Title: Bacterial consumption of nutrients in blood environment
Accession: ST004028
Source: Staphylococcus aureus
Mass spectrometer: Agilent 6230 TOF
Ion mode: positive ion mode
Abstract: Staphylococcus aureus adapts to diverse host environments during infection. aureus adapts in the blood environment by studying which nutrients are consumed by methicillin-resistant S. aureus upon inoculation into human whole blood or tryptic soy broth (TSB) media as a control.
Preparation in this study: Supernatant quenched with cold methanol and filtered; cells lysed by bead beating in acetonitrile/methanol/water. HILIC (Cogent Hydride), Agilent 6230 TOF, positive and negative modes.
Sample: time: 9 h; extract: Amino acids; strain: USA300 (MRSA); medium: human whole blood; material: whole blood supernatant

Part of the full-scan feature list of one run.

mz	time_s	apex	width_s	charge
133.088	26	6.2e4	10	-
504.329	53	4.3e4	6	-
546.340	55	7.6e4	9	-
547.355	55	5.0e4	12	1
391.290	58	2.6e7	10	1
521.437	58	4.1e5	12	1
595.496	58	2.6e5	10	1
299.262	58	2.0e5	11	1
577.483	58	1.9e5	10	1
317.272	58	1.5e5	10	1
597.505	58	1.5e5	8	1
593.480	58	1.4e5	10	1
469.392	58	1.4e5	9	1
620.496	58	1.3e5	12	-
575.466	58	1.2e5	10	1
579.497	58	1.1e5	9	1
591.463	58	1.0e5	10	-
519.404	58	1.0e5	9	-
281.252	58	9.2e4	11	-
559.471	58	6.7e4	11	-
561.480	58	6.0e4	13	1
443.406	58	6.0e4	8	-
612.519	58	5.9e4	10	-
261.149	58	5.7e4	13	-
614.524	58	4.9e4	7	-
592.476	58	4.9e4	10	-
495.405	58	4.7e4	8	-
573.448	58	4.5e4	10	1
451.373	58	4.4e4	9	-
557.450	58	4.2e4	10	-
315.257	58	4.1e4	11	-
414.274	59	2.3e5	4	-
535.401	59	1.0e5	8	1
725.339	59	9.9e4	4	1
539.432	59	9.2e4	9	1
537.417	59	7.5e4	9	1
465.367	59	6.3e4	8	-
531.383	59	4.4e4	13	-
557.383	59	4.0e4	7	-
279.164	60	2.2e6	10	1
331.196	60	2.1e6	9	1
363.177	60	8.3e5	9	1
269.230	60	6.1e5	7	1
149.024	60	3.8e5	11	1
421.219	60	2.8e5	9	1
251.050	60	1.7e5	9	1
167.036	60	1.4e5	11	1
303.236	60	1.3e5	10	-
429.375	60	1.2e5	6	1
423.232	60	1.0e5	9	1
309.093	60	1.0e5	9	1
487.354	60	6.4e4	10	1
563.432	61	1.7e5	11	1
250.122	61	6.4e4	9	-
517.387	61	6.2e4	8	-
447.350	61	4.9e4	10	1
377.268	62	5.1e5	9	1
617.477	62	2.7e5	11	1
751.514	62	1.5e5	8	1
615.467	62	1.1e5	11	1
561.415	62	9.4e4	10	-
713.595	62	9.4e4	5	1
663.457	62	7.7e4	16	-
633.460	62	7.7e4	11	1
239.170	62	7.6e4	10	-
467.376	62	7.6e4	9	1
491.374	62	7.1e4	10	-
297.249	62	6.2e4	8	-
589.449	62	5.3e4	11	1
438.342	62	4.5e4	6	-
559.398	62	4.5e4	10	-
463.350	62	4.0e4	11	1
393.294	63	1.8e6	14	-
619.493	63	3.5e5	12	-
700.509	63	1.0e5	7	1
635.471	63	8.2e4	11	1
644.449	63	5.9e4	7	1
354.339	63	4.0e4	10	-
105.042	64	1.5e6	23	1
122.058	64	1.4e6	31	1
413.271	64	1.1e6	11	-
454.297	64	1.1e6	11	1
803.545	64	9.0e5	10	1
64.016	64	8.9e5	13	1
585.274	64	8.3e5	9	1
520.440	64	6.9e5	12	-
81.031	64	5.1e5	13	1
471.313	64	5.0e5	11	1
139.074	64	3.0e5	23	1
429.246	64	2.8e5	11	1
492.330	64	2.6e5	10	-
163.086	64	2.5e5	10	1
146.070	64	1.9e5	23	-
180.102	64	1.2e5	10	-
473.330	64	7.4e4	9	-
426.185	64	5.8e4	8	-
312.165	64	4.6e4	9	-
405.208	64	4.1e4	8	-
394.205	65	8.1e4	8	-
460.346	65	7.8e4	9	-
